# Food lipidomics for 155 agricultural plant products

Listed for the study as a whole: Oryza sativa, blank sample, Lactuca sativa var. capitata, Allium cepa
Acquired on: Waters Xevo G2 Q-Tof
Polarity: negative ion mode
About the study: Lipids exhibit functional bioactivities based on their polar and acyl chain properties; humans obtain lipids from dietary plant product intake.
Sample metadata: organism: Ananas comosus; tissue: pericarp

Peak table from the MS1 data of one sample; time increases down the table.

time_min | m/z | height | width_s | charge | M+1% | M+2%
7.54 | 1452.976 | 2.2e2 | 2 | - | - | -
7.54 | 699.492 | 7.5e2 | 5 | - | - | -
7.54 | 762.495 | 2.2e2 | 2 | - | - | -
7.55 | 757.453 | 2.3e2 | 2 | - | - | -
7.55 | 130.039 | 2.3e2 | 1 | - | - | -
7.56 | 943.755 | 5.0e2 | 3 | - | - | -
7.56 | 136.050 | 3.6e2 | 1 | - | - | -
7.56 | 221.842 | 3.0e2 | 3 | - | - | -
7.56 | 124.051 | 2.3e2 | 2 | - | - | -
7.56 | 669.457 | 7.6e2 | 6 | - | - | -
7.56 | 322.716 | 4.1e2 | 4 | - | - | -
7.56 | 219.848 | 3.9e2 | 4 | - | - | -
7.56 | 1090.863 | 3.2e2 | 2 | - | - | -
7.56 | 159.971 | 2.4e2 | 1 | - | - | -
7.56 | 697.477 | 7.8e2 | 2 | - | - | -
7.56 | 693.458 | 4.9e2 | 2 | 1 | 38 | -
7.56 | 142.886 | 3.6e2 | 2 | - | - | -
7.56 | 134.035 | 2.4e2 | 1 | - | - | -
7.57 | 319.228 | 2.4e2 | 3 | - | - | -
7.57 | 670.461 | 4.2e2 | 3 | - | - | -
7.57 | 199.804 | 3.3e2 | 4 | - | - | -
7.57 | 700.499 | 2.9e2 | 2 | - | - | -
7.58 | 195.807 | 4.7e2 | 3 | - | - | -
7.58 | 1089.840 | 2.2e2 | 3 | 1 | 73 | -
7.58 | 127.047 | 2.1e2 | 1 | - | - | -
7.58 | 197.811 | 8.3e2 | 3 | - | - | -
7.58 | 695.459 | 6.6e2 | 5 | - | - | -
7.58 | 148.053 | 3.7e2 | 1 | - | - | -
7.59 | 943.759 | 4.6e2 | 1 | - | - | -
7.59 | 756.450 | 3.2e2 | 3 | - | - | -
7.59 | 111.010 | 6.5e2 | 2 | - | - | -
7.59 | 195.813 | 5.3e2 | 4 | - | - | -
7.59 | 428.631 | 2.8e2 | 1 | - | - | -
7.60 | 197.807 | 4.8e2 | 2 | - | - | -
7.60 | 136.050 | 2.1e2 | 1 | - | - | -
7.61 | 127.053 | 3.8e2 | 1 | - | - | -
7.61 | 219.846 | 3.9e2 | 2 | - | - | -
7.61 | 261.894 | 3.1e2 | 2 | - | - | -
7.61 | 182.837 | 2.1e2 | 5 | - | - | -
7.61 | 943.759 | 2.5e2 | 2 | 1 | 56 | -
